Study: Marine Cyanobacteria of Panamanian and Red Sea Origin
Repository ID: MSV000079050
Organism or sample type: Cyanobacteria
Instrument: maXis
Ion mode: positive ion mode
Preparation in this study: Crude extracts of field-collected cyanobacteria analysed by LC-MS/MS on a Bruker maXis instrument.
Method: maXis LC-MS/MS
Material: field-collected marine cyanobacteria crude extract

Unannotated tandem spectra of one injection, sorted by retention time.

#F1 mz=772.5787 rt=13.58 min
```text
(146.1215,7)
(222.1564,8)
(223.0974,7)
(279.0872,13)
(279.1458,8)
(322.2170,8)
(335.2173,19)
(391.2827,40)
(392.2816,19)
(516.2683,7)
(519.3618,6)
(575.4344,7)
(630.4207,6)
(768.7337,27)
(769.5284,7)
(769.7386,39)
(770.7519,100)
(772.5688,57)
```

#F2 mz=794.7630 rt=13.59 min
```text
(122.0942,7)
(207.0997,6)
(215.0674,7)
(279.0877,13)
(280.0917,8)
(298.0982,11)
(506.2757,5)
(507.2835,6)
(618.4025,11)
(678.4269,6)
(679.4287,12)
(680.4507,6)
(731.5342,10)
(789.5519,6)
(790.5519,74)
(791.5546,100)
(792.5598,32)
(792.7420,17)
```

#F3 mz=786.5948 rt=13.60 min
```text
(207.1023,26)
(233.0823,17)
(235.0976,19)
(251.0931,12)
(261.0787,18)
(279.0876,100)
(280.0889,16)
(297.0981,41)
(353.1658,14)
(505.2817,12)
(617.4022,41)
(618.4088,13)
(677.4238,40)
(678.4330,16)
(729.5309,61)
(730.5344,27)
(784.7711,14)
(786.5872,85)
```

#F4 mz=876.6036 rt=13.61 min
```text
(221.0803,22)
(259.0995,26)
(277.1075,29)
(287.0919,21)
(305.1043,54)
(323.1138,100)
(324.1147,18)
(533.2629,28)
(534.2641,19)
(592.2748,31)
(593.2729,59)
(594.2783,82)
(595.2786,33)
(815.5510,21)
(872.5811,65)
(873.5874,89)
(874.6204,19)
(876.5966,100)
```

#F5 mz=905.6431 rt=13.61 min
```text
(146.1170,22)
(251.0998,10)
(363.2573,10)
(379.2449,12)
(459.2169,10)
(503.2523,10)
(519.3738,9)
(549.3745,17)
(565.3686,12)
(567.2134,9)
(569.2303,10)
(607.2502,9)
(628.2302,10)
(735.5073,12)
(736.4946,11)
(807.5211,10)
(903.5732,13)
(905.6354,100)
```

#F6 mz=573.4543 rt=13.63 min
```text
(191.1048,8)
(192.1082,13)
(209.1175,4)
(235.0938,15)
(277.1436,17)
(295.1532,12)
(463.3148,6)
(535.2623,8)
(570.5118,7)
(571.3372,4)
(571.4257,13)
(571.5071,7)
(573.4518,100)
```

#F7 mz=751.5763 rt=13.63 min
```text
(146.1161,7)
(404.8211,5)
(474.3818,6)
(514.4135,4)
(663.6306,4)
(709.3810,7)
(710.3843,6)
(711.3818,6)
(747.5431,4)
(747.5887,10)
(747.7714,4)
(748.5815,8)
(748.6403,5)
(748.7703,18)
(749.5235,12)
(749.7183,5)
(749.7761,22)
(751.5723,100)
```

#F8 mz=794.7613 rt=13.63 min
```text
(161.1029,10)
(207.1034,17)
(233.0800,8)
(279.0887,11)
(280.0950,14)
(297.1017,11)
(617.4174,7)
(618.4235,10)
(619.4182,7)
(674.4667,8)
(678.4310,7)
(730.5315,8)
(731.5381,14)
(790.5549,52)
(791.5625,100)
(792.5710,32)
(792.7370,15)
(794.7580,25)
```

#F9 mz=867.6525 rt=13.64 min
```text
(459.2165,3)
(533.2549,27)
(534.2597,8)
(592.2720,38)
(593.2790,100)
(594.2803,27)
(595.2846,5)
(865.6354,3)
```

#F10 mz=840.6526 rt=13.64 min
```text
(261.0754,39)
(279.0866,100)
(280.0858,29)
(297.0992,37)
(305.1550,24)
(417.2662,25)
(503.2461,31)
(561.3616,23)
(565.2508,31)
(566.2562,31)
(651.4896,23)
(761.6132,38)
(783.5878,46)
(785.5930,82)
(836.8160,27)
(837.5779,29)
(837.8015,42)
(838.5952,29)
```

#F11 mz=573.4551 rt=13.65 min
```text
(191.1044,23)
(192.1079,9)
(193.0834,6)
(202.0536,7)
(209.1186,9)
(236.0946,12)
(277.1416,44)
(278.1469,11)
(295.1548,26)
(355.2223,7)
(486.2809,7)
(507.2849,6)
(534.2596,10)
(535.0428,7)
(571.2892,6)
(571.4091,15)
(571.5880,6)
(573.4516,100)
```

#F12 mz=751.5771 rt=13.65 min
```text
(176.1557,4)
(278.2112,3)
(469.3036,7)
(607.4328,4)
(709.3859,8)
(710.3893,6)
(711.3948,9)
(712.3810,4)
(747.5299,4)
(747.7408,5)
(748.5162,4)
(748.5723,6)
(748.6274,6)
(748.6743,4)
(748.7726,16)
(749.5089,8)
(749.7772,8)
(751.5731,100)
```

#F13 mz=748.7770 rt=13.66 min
```text
(123.0931,23)
(146.1166,16)
(469.3198,24)
(470.3288,22)
(522.3217,20)
(633.4409,16)
(635.4454,23)
(711.3800,22)
(744.7380,31)
(745.4924,24)
(745.5626,51)
(745.6503,22)
(745.7445,45)
(746.5739,56)
(746.6620,18)
(746.7578,60)
(747.0499,17)
(748.7727,100)
```

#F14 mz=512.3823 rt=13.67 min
```text
(99.0804,9)
(114.0388,10)
(115.0407,7)
(133.0296,11)
(142.0326,10)
(145.0597,6)
(173.0524,10)
(174.0605,11)
(202.0547,100)
(203.0593,7)
(354.2927,11)
(366.2952,9)
(412.2902,12)
(413.3032,13)
(430.2984,14)
(509.2647,11)
(510.2636,7)
(512.3780,14)
```

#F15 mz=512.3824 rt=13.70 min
```text
(114.0365,14)
(133.0306,6)
(142.0306,10)
(173.0520,8)
(174.0623,19)
(202.0535,100)
(204.0456,7)
(216.1422,8)
(245.1046,6)
(280.2656,13)
(313.2502,10)
(354.2858,17)
(412.2872,21)
(413.2928,20)
(414.3040,30)
(509.2614,19)
(510.2735,7)
(512.3754,31)
```

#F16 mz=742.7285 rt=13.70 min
```text
(236.2341,5)
(244.1739,5)
(277.1891,5)
(308.9217,5)
(442.4027,5)
(488.3911,7)
(621.4403,5)
(633.4383,10)
(635.4498,5)
(688.4130,5)
(738.6071,11)
(738.6782,14)
(738.7830,9)
(739.5551,8)
(739.6999,19)
(739.7542,7)
(740.7101,49)
(742.7218,100)
```

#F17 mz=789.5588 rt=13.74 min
```text
(205.0861,6)
(217.0860,4)
(233.0816,20)
(251.0915,15)
(261.0763,12)
(269.1049,4)
(279.0869,100)
(280.0896,12)
(297.0968,33)
(298.0974,8)
(307.1564,4)
(361.2346,5)
(505.2727,6)
(617.3982,8)
(677.4187,6)
(729.5269,20)
(730.5309,7)
(789.5477,98)
```

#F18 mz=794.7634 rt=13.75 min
```text
(146.1189,20)
(251.0952,18)
(279.0872,35)
(280.0923,24)
(281.0977,20)
(298.0957,28)
(515.2416,38)
(574.4258,16)
(679.4478,20)
(731.5422,18)
(790.5554,69)
(790.8228,21)
(791.5543,100)
(791.6649,24)
(791.7382,16)
(792.5573,34)
(792.7384,31)
(794.7549,80)
```

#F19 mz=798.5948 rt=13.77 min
```text
(146.1171,14)
(190.1200,9)
(303.1370,7)
(313.0844,6)
(517.2386,6)
(574.3414,14)
(643.7717,10)
(686.4545,23)
(687.4633,24)
(688.4649,6)
(794.4697,12)
(794.6832,13)
(794.7555,28)
(795.4847,17)
(795.5914,21)
(795.7520,14)
(796.4517,17)
(796.7631,100)
```

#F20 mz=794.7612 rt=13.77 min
```text
(233.0775,18)
(279.0833,24)
(280.0915,18)
(281.0993,18)
(302.1372,18)
(515.2480,48)
(516.2415,34)
(533.2576,30)
(574.3315,22)
(686.4579,45)
(790.5444,46)
(790.7057,19)
(791.5555,98)
(791.7700,22)
(792.5591,45)
(792.7239,24)
(792.7631,26)
(794.7536,100)
```

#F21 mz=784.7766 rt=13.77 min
```text
(187.0775,14)
(205.0818,16)
(215.0705,30)
(233.0783,49)
(251.0910,37)
(261.0720,21)
(269.1144,15)
(279.0857,100)
(280.0892,21)
(297.0942,43)
(298.0951,14)
(505.2731,20)
(677.4228,18)
(707.5472,14)
(729.5228,29)
(780.7267,18)
(782.7500,48)
(784.7673,86)
```

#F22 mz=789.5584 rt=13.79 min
```text
(205.0875,13)
(207.1065,6)
(233.0825,25)
(251.0925,21)
(261.0765,14)
(279.0855,100)
(280.0891,19)
(297.0959,29)
(353.1568,9)
(505.2775,7)
(515.2424,11)
(533.2513,6)
(561.3401,7)
(617.4031,13)
(618.4172,6)
(677.4171,9)
(729.5237,18)
(785.7682,12)
```

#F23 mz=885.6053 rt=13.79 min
```text
(118.1233,16)
(122.0941,15)
(302.1725,14)
(328.1588,17)
(346.1647,19)
(374.1589,17)
(533.2498,91)
(534.2553,19)
(591.2625,21)
(593.2400,17)
(606.2819,97)
(607.2918,100)
(608.2943,54)
(824.5962,18)
(881.6542,18)
(881.7498,15)
(882.5862,16)
(883.6687,15)
```

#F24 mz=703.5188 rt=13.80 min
```text
(289.1749,3)
(377.3157,2)
(404.3331,3)
(479.2593,13)
(480.2639,4)
(591.3835,24)
(592.3903,14)
(647.4291,5)
(689.0616,3)
(699.5712,2)
(700.4160,2)
(700.5228,3)
(700.5791,5)
(700.6774,5)
(701.5041,8)
(701.5854,4)
(701.7375,4)
(703.5098,100)
```

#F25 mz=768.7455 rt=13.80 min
```text
(189.0818,18)
(251.0935,24)
(297.0951,35)
(298.1172,17)
(353.1522,23)
(465.2729,18)
(466.2960,14)
(500.3817,14)
(510.4398,17)
(595.4226,24)
(764.5985,16)
(764.6356,21)
(764.7627,21)
(765.4910,33)
(765.7064,16)
(766.5084,22)
(766.7136,100)
(766.7908,47)
```

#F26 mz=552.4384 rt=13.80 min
```text
(121.1008,8)
(131.0814,8)
(133.1020,10)
(145.1002,10)
(161.1368,9)
(165.1257,9)
(171.1128,10)
(173.1278,9)
(197.1314,10)
(298.3436,9)
(336.2448,8)
(349.2561,9)
(381.3043,8)
(460.3729,9)
(472.3684,16)
(473.3694,11)
(550.6263,100)
(552.4321,31)
```

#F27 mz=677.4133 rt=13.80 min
```text
(139.0850,22)
(146.1288,9)
(309.1342,13)
(477.2303,18)
(478.2267,17)
(523.2705,9)
(550.2657,20)
(551.2684,13)
(552.2667,9)
(589.4410,9)
(592.3038,40)
(593.3047,40)
(594.3104,17)
(674.5341,9)
(675.3881,21)
(675.4456,23)
(675.5756,10)
(677.4100,100)
```

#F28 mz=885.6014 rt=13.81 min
```text
(216.1046,5)
(328.1493,9)
(374.1586,15)
(392.1669,6)
(533.2507,65)
(534.2535,16)
(535.2568,17)
(561.2389,5)
(591.2601,9)
(592.2695,5)
(593.2469,6)
(606.2793,42)
(606.4185,5)
(607.2854,100)
(608.2881,42)
(609.2880,13)
(824.5880,8)
(883.7756,5)
```

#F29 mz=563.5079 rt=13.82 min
```text
(133.8571,40)
(544.4457,42)
(561.3922,100)
(561.4743,37)
```

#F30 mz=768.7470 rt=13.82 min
```text
(128.1086,13)
(146.1196,13)
(217.0870,15)
(235.0927,12)
(279.0886,13)
(353.1579,19)
(495.2606,16)
(496.3145,15)
(500.4094,15)
(764.6385,19)
(764.6984,31)
(764.7744,29)
(765.4882,15)
(765.5396,14)
(765.6118,16)
(765.7020,22)
(765.7690,23)
(766.7155,100)
```
